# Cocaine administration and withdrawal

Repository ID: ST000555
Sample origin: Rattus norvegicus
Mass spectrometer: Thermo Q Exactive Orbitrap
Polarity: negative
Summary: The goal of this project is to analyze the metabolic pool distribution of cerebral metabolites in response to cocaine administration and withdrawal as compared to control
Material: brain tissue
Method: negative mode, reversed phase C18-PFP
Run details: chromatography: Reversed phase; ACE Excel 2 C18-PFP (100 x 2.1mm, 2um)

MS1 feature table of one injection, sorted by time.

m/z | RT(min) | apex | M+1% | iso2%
561.9 | 0.61 | 1.0e5 | 35 | -
102.1 | 0.61 | 1.0e5 | - | -
157.0 | 0.61 | 8.8e4 | - | -
280.0 | 0.61 | 8.5e4 | - | -
421.0 | 0.61 | 8.4e4 | - | -
132.0 | 0.61 | 6.9e4 | - | -
128.0 | 0.61 | 6.0e4 | - | -
440.8 | 0.61 | 5.7e4 | - | -
241.1 | 0.61 | 5.7e4 | - | -
744.8 | 0.61 | 5.4e4 | - | -
702.9 | 0.61 | 4.1e4 | 52 | -
609.8 | 0.61 | 3.9e4 | - | -
333.1 | 0.61 | 2.2e6 | 11 | 3
244.0 | 0.61 | 6.5e5 | - | -
469.8 | 0.61 | 1.6e5 | 14 | -
323.1 | 0.61 | 1.3e5 | - | -
464.0 | 0.61 | 1.1e5 | - | -
281.1 | 0.61 | 9.9e4 | 31 | -
565.1 | 0.61 | 9.4e4 | 26 | -
329.1 | 0.61 | 9.0e4 | - | -
426.9 | 0.61 | 8.9e4 | 13 | -
652.9 | 0.61 | 7.7e4 | 24 | -
604.8 | 0.61 | 7.5e4 | - | -
656.8 | 0.61 | 5.7e4 | - | -
793.8 | 0.61 | 5.7e4 | 28 | -
581.8 | 0.61 | 5.1e4 | - | -
287.0 | 0.61 | 4.9e4 | - | -
646.9 | 0.61 | 4.7e4 | - | -
548.0 | 0.61 | 4.5e4 | - | -
610.7 | 0.61 | 4.4e4 | - | -
787.9 | 0.61 | 4.4e4 | 48 | -
195.0 | 0.62 | 1.7e6 | 8 | 2
218.0 | 0.62 | 2.4e5 | - | -
391.0 | 0.62 | 7.9e4 | - | -
220.1 | 0.62 | 7.7e4 | - | -
154.0 | 0.62 | 4.3e4 | - | -
165.0 | 0.63 | 2.1e5 | 7 | -
135.0 | 0.63 | 1.4e5 | - | -
606.1 | 0.63 | 1.7e5 | 24 | -
302.2 | 0.63 | 5.8e4 | - | -
245.1 | 0.64 | 1.5e5 | 17 | 9
236.1 | 0.64 | 1.0e5 | 13 | -
131.1 | 0.64 | 6.8e4 | - | -
361.0 | 0.64 | 6.5e4 | 25 | -
251.0 | 0.64 | 4.7e4 | - | -
644.0 | 0.64 | 4.7e4 | 46 | -
214.1 | 0.65 | 1.1e6 | 7 | 2
124.0 | 0.65 | 5.2e5 | 6 | 6
104.0 | 0.65 | 1.2e5 | - | -
88.1 | 0.65 | 8.2e4 | - | -
266.9 | 0.65 | 6.6e4 | - | -
335.9 | 0.65 | 6.1e4 | - | -
183.0 | 0.65 | 6.1e4 | - | -
282.9 | 0.65 | 4.9e4 | - | -
314.0 | 0.65 | 4.9e4 | - | -
941.1 | 0.65 | 4.4e4 | - | -
351.9 | 0.65 | 4.2e4 | - | -
252.0 | 0.65 | 4.2e4 | - | -
451.1 | 0.65 | 4.0e4 | 48 | -
145.0 | 0.65 | 9.4e5 | - | -
318.1 | 0.65 | 1.4e5 | 15 | 28
401.0 | 0.65 | 1.1e5 | 38 | -
420.0 | 0.65 | 5.3e4 | - | -
311.1 | 0.65 | 5.0e4 | - | -
400.1 | 0.65 | 4.3e4 | - | -
284.1 | 0.65 | 4.2e4 | - | -
118.0 | 0.66 | 3.0e5 | - | -
332.1 | 0.66 | 1.8e5 | - | -
298.0 | 0.66 | 1.6e5 | 27 | -
393.9 | 0.66 | 1.6e5 | 20 | -
305.1 | 0.66 | 9.7e4 | 28 | -
117.0 | 0.66 | 8.6e4 | - | -
286.1 | 0.66 | 6.6e4 | - | -
331.1 | 0.66 | 6.3e4 | - | -
304.0 | 0.66 | 6.3e4 | - | -
415.9 | 0.66 | 3.9e4 | - | -
179.0 | 0.67 | 2.1e6 | 7 | 2
186.1 | 0.67 | 6.1e5 | 8 | -
366.0 | 0.67 | 4.2e5 | 18 | 9
325.0 | 0.67 | 3.2e5 | 15 | 5
119.0 | 0.67 | 2.2e5 | - | -
161.0 | 0.67 | 2.0e5 | - | -
101.0 | 0.67 | 1.5e5 | - | -
404.0 | 0.67 | 8.5e4 | 35 | -
143.0 | 0.67 | 8.3e4 | - | -
184.1 | 0.67 | 7.1e4 | - | -
436.0 | 0.67 | 6.7e4 | 40 | -
388.1 | 0.67 | 6.4e4 | - | -
358.3 | 0.67 | 6.2e4 | - | -
260.9 | 0.67 | 5.8e4 | - | -
93.1 | 0.67 | 5.7e4 | - | -
443.0 | 0.67 | 4.5e4 | - | -
105.1 | 0.67 | 4.5e4 | - | -
149.0 | 0.67 | 4.3e4 | - | -
89.0 | 0.67 | 4.1e5 | 14 | -
359.0 | 0.67 | 3.3e5 | 22 | -
185.1 | 0.67 | 2.4e5 | - | -
113.0 | 0.67 | 1.5e5 | - | -
365.1 | 0.67 | 1.0e5 | - | -
278.9 | 0.67 | 8.2e4 | - | -
